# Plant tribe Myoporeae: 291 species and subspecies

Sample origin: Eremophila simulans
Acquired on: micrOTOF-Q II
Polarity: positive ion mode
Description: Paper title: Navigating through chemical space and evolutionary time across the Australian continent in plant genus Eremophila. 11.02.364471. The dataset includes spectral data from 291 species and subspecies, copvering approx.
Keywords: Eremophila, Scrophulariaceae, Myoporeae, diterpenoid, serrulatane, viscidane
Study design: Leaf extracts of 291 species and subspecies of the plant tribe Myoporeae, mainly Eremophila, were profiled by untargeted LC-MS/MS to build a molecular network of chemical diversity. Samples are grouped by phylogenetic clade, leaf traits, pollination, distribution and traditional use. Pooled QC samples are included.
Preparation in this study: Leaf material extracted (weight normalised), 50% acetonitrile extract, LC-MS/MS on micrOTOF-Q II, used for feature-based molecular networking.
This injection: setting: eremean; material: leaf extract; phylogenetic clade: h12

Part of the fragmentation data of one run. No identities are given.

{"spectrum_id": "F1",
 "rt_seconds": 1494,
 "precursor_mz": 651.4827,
 "peakList": {"573.463": 100.0, "574.470": 58.6, "133.101": 48.6, "561.476": 27.4, "271.243": 25.5, "273.242": 14.2, "303.236": 12.9, "591.482": 11.7, "575.463": 11.2, "592.471": 10.3, "269.233": 9.6, "289.255": 8.2, "562.474": 7.1, "301.220": 7.1, "287.243": 6.2, "189.156": 6.1, "546.492": 6.1, "285.223": 6.0, "109.096": 5.4, "147.114": 5.3, "199.140": 5.1, "591.588": 5.1, "635.438": 4.8, "270.221": 4.5, "227.223": 4.3, "259.207": 4.3, "573.806": 4.3, "163.142": 4.1}}

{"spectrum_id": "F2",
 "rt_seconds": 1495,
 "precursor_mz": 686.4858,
 "peakList": {"289.214": 100.0, "271.205": 60.1, "290.220": 23.2, "133.101": 18.4, "303.230": 16.1, "272.206": 15.6}}

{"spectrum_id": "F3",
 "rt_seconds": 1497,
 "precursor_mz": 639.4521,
 "peakList": {"275.236": 100.0, "321.239": 55.6, "276.242": 23.4, "321.291": 18.3, "322.250": 16.9, "303.228": 14.3, "289.210": 7.3, "271.214": 5.8, "319.222": 5.7, "304.239": 5.1, "637.421": 5.1, "301.246": 4.9}}

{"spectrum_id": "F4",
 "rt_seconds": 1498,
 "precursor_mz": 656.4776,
 "peakList": {"301.217": 100.0, "321.242": 88.2, "319.224": 78.2, "275.237": 40.3, "322.240": 20.5, "320.227": 18.4, "303.233": 17.1, "302.217": 16.7, "283.212": 10.7, "276.246": 10.2, "317.217": 5.8, "570.817": 5.2, "161.174": 5.0, "285.216": 5.0, "638.480": 5.0}}

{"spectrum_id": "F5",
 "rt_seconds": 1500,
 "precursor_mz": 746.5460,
 "peakList": {"573.465": 100.0, "633.482": 92.0, "574.465": 45.4, "634.483": 39.9, "633.568": 31.7, "133.102": 26.1, "575.475": 12.5, "746.541": 10.8, "635.479": 8.8, "285.222": 5.9, "95.083": 5.8, "728.542": 5.8, "271.241": 5.7, "134.099": 5.5, "289.244": 5.4, "729.566": 5.4, "145.117": 4.8, "631.500": 4.8, "589.551": 4.4, "272.239": 4.2, "441.391": 4.1}}

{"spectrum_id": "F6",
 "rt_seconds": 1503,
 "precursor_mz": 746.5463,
 "peakList": {"573.464": 100.0, "633.491": 93.0, "574.467": 59.0, "634.499": 34.2, "133.102": 26.5, "575.482": 12.0, "285.218": 10.0, "635.489": 9.0, "271.244": 7.6, "303.238": 5.9, "574.655": 4.9, "634.675": 4.6, "287.230": 4.5, "345.211": 4.1}}

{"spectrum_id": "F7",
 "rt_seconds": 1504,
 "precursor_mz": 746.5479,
 "peakList": {"633.491": 100.0, "573.460": 95.8, "634.489": 57.0, "574.468": 54.9, "133.101": 32.0, "746.553": 19.3, "573.601": 13.1, "575.452": 11.1, "271.243": 10.1, "635.494": 6.2, "650.735": 5.5, "145.106": 5.4, "441.390": 5.2, "633.740": 5.2, "239.198": 5.1, "163.159": 5.0, "284.211": 4.9, "729.591": 4.8}}

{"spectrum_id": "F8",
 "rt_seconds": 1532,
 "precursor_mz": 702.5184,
 "peakList": {"305.246": 100.0, "287.237": 31.6, "306.250": 25.7, "303.236": 20.1, "385.250": 11.0, "304.249": 10.0, "319.238": 5.5, "589.457": 4.8}}

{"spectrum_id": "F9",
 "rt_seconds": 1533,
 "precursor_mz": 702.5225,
 "peakList": {"305.249": 100.0, "287.237": 29.3, "306.249": 26.6, "303.229": 17.9, "288.240": 11.6, "385.243": 8.5, "269.227": 5.2, "175.155": 4.4, "304.231": 4.2}}

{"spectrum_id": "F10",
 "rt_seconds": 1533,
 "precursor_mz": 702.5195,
 "peakList": {"305.247": 100.0, "287.237": 35.4, "306.250": 26.0, "303.231": 23.3, "304.234": 8.3, "288.237": 6.7, "385.238": 4.5}}

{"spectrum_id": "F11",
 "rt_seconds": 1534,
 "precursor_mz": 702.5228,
 "peakList": {"305.246": 100.0, "287.237": 29.3, "306.251": 26.5, "303.232": 24.1, "304.229": 9.8, "288.243": 8.2, "269.221": 5.2, "385.226": 4.7}}

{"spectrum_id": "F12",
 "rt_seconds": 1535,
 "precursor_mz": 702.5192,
 "peakList": {"305.246": 100.0, "287.237": 28.2, "306.251": 23.8, "303.230": 22.3, "288.240": 6.5, "269.234": 4.2}}

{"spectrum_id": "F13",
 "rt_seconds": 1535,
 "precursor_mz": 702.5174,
 "peakList": {"305.246": 100.0, "303.233": 25.0, "287.235": 24.6, "306.249": 18.2, "288.237": 12.5, "304.233": 6.6, "269.228": 4.3}}

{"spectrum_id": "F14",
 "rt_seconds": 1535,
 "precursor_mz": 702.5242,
 "peakList": {"305.246": 100.0, "306.247": 26.8, "287.236": 26.7, "303.235": 14.8, "288.236": 7.5, "304.238": 4.3}}

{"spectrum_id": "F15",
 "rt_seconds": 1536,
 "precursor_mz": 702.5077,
 "peakList": {"305.245": 100.0, "287.240": 30.8, "306.245": 26.8, "303.229": 24.1, "304.236": 5.9}}

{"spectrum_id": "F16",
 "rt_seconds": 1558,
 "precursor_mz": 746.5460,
 "peakList": {"573.466": 100.0, "633.488": 53.8, "574.469": 35.1, "634.491": 34.8, "746.554": 32.2, "575.465": 13.0, "133.102": 11.5, "635.487": 8.7, "271.242": 8.5, "345.243": 6.6, "285.212": 6.5, "269.222": 6.0, "157.102": 5.6, "346.245": 5.6, "633.665": 4.9, "243.214": 4.8}}

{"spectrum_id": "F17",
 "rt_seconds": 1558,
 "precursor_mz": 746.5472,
 "peakList": {"573.464": 100.0, "633.486": 48.8, "574.464": 36.0, "634.486": 23.1, "133.100": 15.2, "575.476": 14.8, "285.228": 9.1, "174.162": 4.3, "345.241": 4.1}}

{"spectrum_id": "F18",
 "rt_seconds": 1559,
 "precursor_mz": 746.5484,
 "peakList": {"573.468": 100.0, "633.488": 63.8, "574.466": 52.3, "634.487": 19.2, "575.512": 9.2, "575.460": 8.7, "133.101": 7.5, "285.220": 6.6, "345.240": 6.2, "271.243": 5.3}}

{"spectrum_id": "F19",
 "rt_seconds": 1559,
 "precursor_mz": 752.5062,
 "peakList": {"751.512": 100.0, "752.516": 53.7, "752.888": 3.7, "751.772": 3.6}}

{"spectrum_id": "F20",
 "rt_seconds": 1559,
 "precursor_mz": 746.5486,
 "peakList": {"573.466": 100.0, "633.491": 52.1, "574.471": 47.0, "746.553": 27.5, "634.499": 20.4, "133.102": 9.0, "575.470": 7.6, "635.487": 4.9}}

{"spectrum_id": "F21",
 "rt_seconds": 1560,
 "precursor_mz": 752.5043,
 "peakList": {"752.514": 100.0, "514.266": 4.7}}

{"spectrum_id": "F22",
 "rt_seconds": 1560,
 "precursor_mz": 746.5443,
 "peakList": {"573.464": 100.0, "574.473": 45.5, "633.487": 35.9, "634.491": 23.5, "133.101": 9.9, "575.476": 6.6, "285.219": 5.5, "635.502": 4.1}}

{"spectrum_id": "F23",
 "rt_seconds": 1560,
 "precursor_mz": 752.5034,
 "peakList": {"752.502": 100.0, "689.546": 4.7}}

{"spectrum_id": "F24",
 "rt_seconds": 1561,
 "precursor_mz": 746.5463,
 "peakList": {"573.466": 100.0, "574.473": 45.3, "633.487": 41.5, "746.552": 20.5, "634.487": 17.2, "133.103": 8.4, "575.469": 7.7, "635.479": 4.2}}

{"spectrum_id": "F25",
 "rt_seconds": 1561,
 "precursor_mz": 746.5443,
 "peakList": {"573.466": 100.0, "633.488": 40.5, "574.469": 38.1, "634.490": 21.5, "575.476": 7.4, "133.102": 4.5}}

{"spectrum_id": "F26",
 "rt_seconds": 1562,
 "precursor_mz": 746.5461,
 "peakList": {"573.466": 100.0, "633.487": 44.3, "574.468": 39.1, "746.551": 27.4, "634.488": 21.9, "575.477": 9.4, "133.098": 8.7, "271.239": 4.9}}

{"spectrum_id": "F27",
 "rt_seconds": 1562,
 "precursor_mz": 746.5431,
 "peakList": {"573.468": 100.0, "633.486": 41.6, "574.470": 37.6, "746.552": 20.3, "634.486": 14.0, "133.099": 10.6, "575.472": 9.8}}

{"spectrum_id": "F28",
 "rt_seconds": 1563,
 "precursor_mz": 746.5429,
 "peakList": {"573.467": 100.0, "574.470": 39.0, "633.483": 36.9, "634.490": 23.3, "575.460": 7.4, "133.100": 5.4, "635.493": 4.9}}

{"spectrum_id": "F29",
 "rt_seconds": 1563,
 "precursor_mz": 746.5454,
 "peakList": {"573.463": 100.0, "633.487": 39.4, "574.469": 34.9, "634.492": 19.3, "746.544": 18.4, "133.100": 12.1, "575.473": 6.0}}

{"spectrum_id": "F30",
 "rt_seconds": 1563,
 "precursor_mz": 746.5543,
 "peakList": {"573.468": 100.0, "633.481": 41.7, "574.468": 39.0, "746.555": 21.6, "634.485": 19.6, "575.484": 8.7, "635.499": 4.7, "133.103": 4.6}}

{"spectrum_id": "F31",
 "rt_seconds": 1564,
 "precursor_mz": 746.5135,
 "peakList": {"573.466": 100.0, "574.469": 40.4, "633.482": 39.0, "634.493": 21.1, "133.099": 9.7, "575.468": 9.7, "269.230": 5.6, "271.237": 4.8}}

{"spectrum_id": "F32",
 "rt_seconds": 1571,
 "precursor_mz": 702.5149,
 "peakList": {"319.226": 100.0, "301.215": 63.9, "320.231": 21.6, "302.216": 13.9, "290.268": 7.8, "289.253": 7.3, "290.341": 5.6, "285.225": 5.2, "283.220": 4.6}}

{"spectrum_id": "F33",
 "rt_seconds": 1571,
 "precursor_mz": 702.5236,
 "peakList": {"319.222": 100.0, "301.215": 86.9, "320.234": 28.1, "302.221": 13.7, "319.309": 12.1, "303.219": 7.1, "283.211": 6.3, "289.251": 6.3, "172.098": 5.5}}
